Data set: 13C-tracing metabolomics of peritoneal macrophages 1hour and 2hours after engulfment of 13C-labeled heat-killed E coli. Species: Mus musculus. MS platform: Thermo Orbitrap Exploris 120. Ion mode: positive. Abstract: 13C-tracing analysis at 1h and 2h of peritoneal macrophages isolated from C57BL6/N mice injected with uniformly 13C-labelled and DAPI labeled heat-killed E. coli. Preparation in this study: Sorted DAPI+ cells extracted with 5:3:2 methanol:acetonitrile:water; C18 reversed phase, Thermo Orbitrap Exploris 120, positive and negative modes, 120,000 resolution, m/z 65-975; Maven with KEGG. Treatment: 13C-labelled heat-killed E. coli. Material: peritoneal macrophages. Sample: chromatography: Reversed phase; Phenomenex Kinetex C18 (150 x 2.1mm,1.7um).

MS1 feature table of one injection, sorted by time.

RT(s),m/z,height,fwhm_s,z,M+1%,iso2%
35,794.812,3.9e5,1,-,-,-
35,846.825,3.8e5,1,-,-,-
35,828.806,3.4e5,1,-,-,-
35,190.912,3.2e5,1,-,-,-
35,938.774,3.0e5,1,-,-,-
35,880.819,2.8e5,1,-,-,-
35,736.857,2.8e5,1,-,-,-
35,862.799,2.6e5,1,-,-,-
35,914.813,2.5e5,1,-,-,-
35,896.793,2.4e5,1,-,-,-
35,265.112,2.3e5,2,-,-,-
35,304.895,2.3e5,2,-,-,-
35,658.837,2.2e5,1,-,-,-
35,608.869,2.0e5,1,-,-,-
35,964.781,1.9e5,1,-,-,-
35,768.806,1.9e5,1,-,-,-
35,836.793,1.8e5,1,-,-,-
35,616.856,1.8e5,1,-,-,-
35,70.542,1.7e5,1,-,-,-
35,745.347,1.5e5,1,-,-,-
35,855.315,1.5e5,1,2,148,-
35,685.345,1.5e5,1,-,-,-
35,677.359,1.4e5,1,-,-,-
35,682.798,1.4e5,1,-,-,-
35,956.794,1.4e5,1,-,-,-
35,372.882,1.4e5,2,-,-,-
35,750.785,1.3e5,1,-,-,-
35,78.096,1.3e5,1,-,-,-
35,464.859,1.3e5,1,-,-,-
35,736.811,1.1e5,1,-,-,-
35,624.844,1.1e5,1,-,-,-
35,478.836,1.0e5,1,-,-,-
35,576.845,1.0e5,1,-,-,-
35,365.193,1.0e5,2,-,-,-
35,72.317,9.9e4,1,-,-,-
35,275.892,9.6e4,2,-,-,-
35,532.847,9.5e4,1,-,-,-
35,644.832,9.3e4,1,-,-,-
35,193.131,6.6e4,2,-,-,-
35,160.968,5.8e4,1,-,-,-
